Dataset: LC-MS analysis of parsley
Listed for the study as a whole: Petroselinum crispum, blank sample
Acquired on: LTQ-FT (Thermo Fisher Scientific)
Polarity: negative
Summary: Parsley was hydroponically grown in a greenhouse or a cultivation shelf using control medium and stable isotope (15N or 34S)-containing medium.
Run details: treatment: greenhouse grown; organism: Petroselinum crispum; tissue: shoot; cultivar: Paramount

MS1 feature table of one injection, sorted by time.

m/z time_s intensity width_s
1017.439 2640 2.3e4 17
597.183 2640 1.8e4 19
373.187 2642 3.5e4 17
1165.327 2642 1.7e4 10
647.219 2644 4.7e4 17
572.235 2644 2.4e4 15
923.304 2646 7.2e4 14
593.209 2646 3.7e4 19
893.293 2646 3.6e4 14
631.261 2646 2.5e4 17
567.266 2648 5.8e4 13
665.303 2648 5.0e4 17
727.303 2648 4.8e4 17
547.131 2648 3.3e4 21
725.267 2648 2.3e4 19
521.261 2648 2.0e4 13
503.141 2648 1.7e4 21
320.151 2651 4.0e4 19
461.240 2651 2.2e4 15
711.344 2651 2.1e4 23
581.620 2651 1.9e4 15
429.213 2651 1.9e4 15
787.209 2653 7.2e4 13
569.224 2653 5.8e4 13
523.219 2653 5.0e4 13
519.172 2653 4.5e4 13
375.166 2653 4.3e4 19
465.235 2653 1.7e4 17
545.225 2655 3.7e4 15
619.261 2655 2.5e4 24
625.308 2655 1.8e4 45
613.214 2657 9.1e4 15
311.099 2657 5.7e4 15
551.235 2657 2.1e4 62
526.224 2657 2.0e4 24
564.230 2657 1.9e4 15
369.120 2657 1.9e4 17
575.199 2657 1.8e4 18
1075.424 2657 1.8e4 9
889.335 2657 1.7e4 11
917.403 2659 7.6e4 13
1121.429 2659 2.4e4 11
581.611 2659 2.2e4 18
650.034 2659 1.9e4 18
413.146 2659 1.8e4 37
613.922 2659 1.7e4 20
371.172 2661 5.0e4 22
999.408 2661 4.3e4 11
681.225 2661 2.3e4 13
913.336 2661 2.0e4 13
647.292 2661 1.7e4 16
1021.470 2661 1.7e4 16
697.365 2664 8.8e4 19
771.271 2664 7.5e4 15
535.183 2664 4.0e4 17
415.161 2664 3.7e4 22
729.391 2664 2.3e4 22
831.329 2664 2.0e4 16
621.240 2664 1.8e4 13
355.104 2666 2.8e4 22
875.298 2666 2.8e4 13
361.151 2666 2.5e4 22
853.278 2666 2.4e4 13
819.330 2666 1.8e4 19
711.214 2668 8.5e4 15
591.172 2668 4.5e4 35
715.376 2668 4.1e4 15
717.261 2668 2.1e4 19
269.103 2670 2.1e4 19
821.381 2672 5.7e4 10
699.179 2672 4.2e4 15
343.069 2672 3.8e4 13
631.188 2672 3.3e4 15
809.346 2672 2.6e4 13
657.204 2672 2.1e4 15
857.403 2674 7.4e4 17
433.114 2674 4.4e4 15
935.246 2674 3.9e4 10
633.240 2674 3.5e4 19
295.083 2674 1.9e4 19
703.228 2674 1.8e4 13
687.144 2674 1.7e4 17
923.211 2676 8.9e4 13
625.141 2676 6.8e4 15
299.079 2676 4.9e4 19
741.261 2676 4.0e4 13
417.213 2676 3.2e4 13
815.392 2676 2.1e4 13
589.250 2676 1.9e4 21
537.329 2676 1.7e4 26
485.167 2679 2.4e4 15
729.226 2681 6.1e4 15
665.136 2681 4.5e4 20
755.183 2681 3.9e4 13
467.120 2681 3.1e4 15
673.236 2681 3.1e4 15
583.334 2681 2.7e4 99
621.146 2681 2.6e4 18
1069.305 2681 2.3e4 29
801.319 2681 2.1e4 15
581.611 2681 1.9e4 20
761.324 2681 1.9e4 14
713.360 2681 1.8e4 15
375.166 2683 8.1e4 16
733.274 2683 4.2e4 14
817.313 2683 3.2e4 14
857.200 2683 2.7e4 22
635.126 2683 2.0e4 16
537.125 2683 1.8e4 20
761.266 2685 4.9e4 31
1017.439 2685 4.8e4 18
725.268 2685 2.6e4 18
373.187 2688 5.9e4 9
511.240 2688 3.1e4 14
1063.258 2688 2.8e4 20
781.220 2688 2.7e4 16
547.167 2688 2.7e4 16
619.261 2688 2.1e4 23
771.198 2690 8.5e4 14
725.193 2690 6.6e4 18
709.273 2690 5.4e4 22
803.334 2690 3.4e4 14
787.360 2690 3.2e4 20
945.418 2692 5.2e4 51
463.089 2692 2.8e4 22
471.151 2692 2.3e4 18
765.301 2692 1.9e4 16
923.247 2692 1.7e4 16
1019.455 2694 7.9e4 20
547.204 2694 4.4e4 18
651.267 2694 4.0e4 18
783.365 2694 3.1e4 13
651.157 2694 2.6e4 16
975.429 2694 1.8e4 13
835.360 2697 5.4e4 17
1093.363 2697 4.3e4 13
419.193 2697 3.1e4 25
609.219 2697 2.3e4 29
417.177 2699 6.3e4 27
736.191 2699 5.0e4 15
587.199 2699 4.5e4 15
877.298 2699 3.3e4 15
549.220 2699 2.1e4 22
855.387 2699 2.1e4 15
369.119 2699 2.0e4 21
1351.364 2699 1.9e4 13
771.402 2699 1.8e4 15
631.225 2701 5.0e4 17
841.407 2701 2.0e4 17
587.235 2701 1.7e4 17
623.141 2703 4.4e4 14
1203.378 2703 4.1e4 12
729.391 2703 2.3e4 16
683.183 2705 4.0e4 14
881.402 2705 3.1e4 19
477.198 2705 2.7e4 30
559.167 2707 8.6e4 20
463.219 2707 6.7e4 16
943.402 2707 6.6e4 18
727.303 2707 5.8e4 14
963.371 2707 3.6e4 14
1179.435 2707 2.9e4 14
581.602 2707 2.5e4 16
650.022 2707 2.4e4 32
881.367 2707 2.1e4 14
917.367 2707 1.8e4 12
1042.489 2707 1.7e4 14
736.698 2707 1.7e4 6
927.408 2707 1.7e4 14
650.031 2709 2.2e4 16
1107.413 2709 2.2e4 12
865.408 2709 2.1e4 10
690.662 2709 1.7e4 18
566.246 2711 6.1e4 11
1053.512 2711 5.3e4 10
465.271 2711 4.6e4 18
891.423 2711 3.4e4 11
539.227 2711 3.0e4 13
1191.471 2711 2.3e4 8
969.528 2711 1.9e4 11
589.250 2713 5.0e4 14
935.413 2713 4.8e4 13
603.193 2713 3.2e4 20
1007.435 2713 2.6e4 12
829.351 2713 2.6e4 8
1315.451 2713 2.3e4 10
526.191 2713 2.1e4 16
875.356 2713 1.9e4 20
917.403 2713 1.8e4 12
919.418 2715 7.7e4 12
767.204 2715 4.6e4 38
717.225 2715 2.2e4 14
923.247 2715 2.0e4 14
613.894 2715 1.7e4 14
589.290 2717 9.0e4 14
581.614 2717 2.7e4 8
526.224 2717 2.5e4 22
650.038 2717 2.3e4 18
669.240 2717 2.3e4 10
991.440 2717 1.9e4 14
480.466 2717 1.9e4 8
975.466 2717 1.8e4 14
736.707 2717 1.7e4 18
665.342 2719 7.5e4 12
733.219 2719 7.2e4 12
585.183 2719 4.9e4 16
977.444 2719 4.0e4 20
727.376 2719 2.0e4 14
579.136 2719 1.9e4 19
593.209 2719 1.9e4 28
873.339 2719 1.8e4 12
935.357 2719 1.7e4 12
371.171 2721 4.2e4 17
415.161 2721 3.3e4 14
693.277 2721 1.9e4 32
667.152 2723 2.0e4 15
1017.440 2725 9.3e4 12
813.186 2725 3.6e4 18
651.267 2725 3.4e4 14
811.361 2725 2.9e4 13
1247.311 2725 2.5e4 9
581.583 2725 2.4e4 25
675.251 2725 1.7e4 15
485.167 2727 6.7e4 16
699.381 2727 5.5e4 11
883.381 2727 4.2e4 11
547.204 2727 4.1e4 16
827.297 2727 2.9e4 11
813.376 2727 2.2e4 11
697.365 2729 9.0e4 49
1019.455 2729 8.9e4 16
781.350 2729 4.4e4 14
653.151 2729 4.3e4 22
697.162 2729 2.9e4 22
735.243 2729 2.4e4 16
1093.340 2729 1.9e4 18
453.141 2729 1.8e4 12
635.126 2730 6.5e4 16
375.166 2730 6.4e4 20
763.267 2730 4.8e4 14
1089.330 2730 3.4e4 10
611.162 2730 2.7e4 16
526.230 2730 2.4e4 12
690.667 2730 1.8e4 11
567.172 2732 5.7e4 12
593.282 2732 3.4e4 42
650.041 2732 2.5e4 18
839.298 2732 2.2e4 22
1195.301 2732 1.8e4 9
761.251 2735 8.6e4 16
827.355 2735 7.2e4 14
515.177 2735 6.5e4 12
567.339 2735 4.3e4 11
561.183 2735 4.3e4 12
549.220 2735 3.9e4 14
425.146 2735 3.7e4 12
769.386 2735 3.3e4 36
549.183 2735 2.6e4 15
497.167 2735 2.5e4 12
997.320 2735 1.9e4 14
919.345 2735 1.8e4 20
521.334 2735 1.7e4 11
513.256 2735 1.7e4 14
933.324 2737 8.6e4 11
761.324 2737 6.9e4 13
1247.369 2737 6.2e4 11
781.220 2737 3.7e4 15
857.310 2737 2.8e4 11
599.256 2737 2.2e4 13
897.434 2739 5.3e4 11
1125.295 2739 5.0e4 13
913.262 2739 5.0e4 10
947.339 2739 4.6e4 11
465.198 2739 3.4e4 13
882.269 2739 2.2e4 21
953.497 2739 2.2e4 11
933.434 2739 2.1e4 10
847.324 2739 2.0e4 11
1277.380 2739 1.9e4 11
895.381 2739 1.9e4 15
807.293 2739 1.8e4 11
995.305 2741 6.2e4 10
659.183 2741 6.1e4 12
526.217 2741 5.0e4 35
877.371 2741 5.0e4 10
345.156 2741 4.8e4 15
927.278 2741 4.6e4 8
1227.306 2741 4.6e4 10
581.612 2741 4.1e4 6
935.412 2741 3.7e4 12
1091.348 2741 3.5e4 10
1295.486 2741 3.4e4 12
1105.233 2741 3.2e4 10
849.342 2741 3.1e4 20
1243.359 2741 2.7e4 17
617.173 2741 2.6e4 15
947.413 2741 2.4e4 10
1257.317 2741 2.4e4 8
1065.406 2741 2.4e4 12
552.535 2741 2.2e4 16
897.361 2741 2.0e4 8
741.262 2741 2.0e4 12
525.183 2741 1.9e4 12
477.162 2741 1.8e4 15
442.027 2741 1.7e4 8
1275.423 2743 8.3e4 13
633.241 2743 6.6e4 15
1127.311 2743 5.1e4 13
1137.353 2743 3.9e4 13
589.251 2743 2.8e4 17
877.297 2743 2.3e4 10
863.292 2743 2.2e4 19
1071.286 2745 7.0e4 13
1223.297 2745 6.6e4 13
581.602 2745 6.5e4 11
651.157 2745 5.8e4 17
650.023 2745 5.6e4 13
1045.341 2745 5.5e4 13
613.913 2745 4.6e4 11
1333.464 2745 4.3e4 15
480.457 2745 4.1e4 11
552.524 2745 3.7e4 24
690.652 2745 3.6e4 17
736.694 2745 3.6e4 15
1105.017 2745 2.8e4 26
937.283 2745 2.6e4 10
850.024 2745 2.6e4 28
442.018 2745 2.4e4 38
985.321 2745 2.3e4 8
409.274 2745 2.2e4 22
413.098 2745 2.2e4 19
827.263 2745 2.1e4 15
413.146 2745 2.1e4 17
789.313 2745 1.9e4 35
1227.792 2745 1.7e4 10
920.247 2745 1.7e4 15
1117.290 2747 9.3e4 13
621.147 2747 7.7e4 15
1129.326 2747 5.8e4 13
1097.302 2747 5.0e4 15
824.175 2747 3.8e4 17
1087.316 2747 2.9e4 13
1361.295 2747 2.7e4 9
1029.274 2747 2.3e4 13
885.304 2747 2.3e4 17
902.271 2747 2.3e4 20
356.470 2747 2.2e4 13
334.866 2747 2.0e4 28
315.732 2747 1.8e4 33
381.055 2747 1.8e4 69
325.093 2750 8.1e4 11
1281.339 2750 7.2e4 11
1103.384 2750 5.3e4 15
1235.297 2750 4.2e4 15
881.267 2750 3.1e4 18
581.575 2750 3.1e4 13
649.992 2750 2.6e4 13
881.279 2750 2.3e4 13
881.177 2750 2.1e4 13
526.184 2750 2.0e4 17
552.498 2750 1.8e4 15
1085.339 2750 1.8e4 11
356.462 2750 1.7e4 16
581.588 2752 6.4e4 13
526.197 2752 6.1e4 13
650.007 2752 6.0e4 13
613.896 2752 4.9e4 18
480.442 2752 4.6e4 11
470.131 2752 4.4e4 13
690.629 2752 4.2e4 13
815.253 2752 3.8e4 9
736.673 2752 3.8e4 18
552.506 2752 3.4e4 13
442.007 2752 3.3e4 11
1104.987 2752 3.1e4 11
850.002 2752 2.9e4 13
187.861 2752 2.7e4 9
409.267 2752 2.2e4 18
176.252 2752 2.2e4 11
381.041 2752 2.1e4 6
920.834 2752 2.1e4 13
334.855 2752 2.1e4 11
502.280 2752 2.0e4 13
1004.537 2752 1.9e4 13
1227.759 2752 1.9e4 13
789.291 2752 1.9e4 13
933.361 2754 7.9e4 9
829.278 2754 7.1e4 18
1229.286 2754 4.7e4 7
817.261 2754 4.3e4 9
875.319 2754 2.9e4 26
1133.411 2754 2.7e4 13
1075.370 2754 2.3e4 11
757.211 2754 2.2e4 15
1259.298 2754 2.2e4 17
469.125 2756 6.2e4 26
581.605 2756 5.1e4 13
526.205 2756 5.0e4 9
973.392 2756 3.8e4 11
1387.347 2756 3.4e4 9
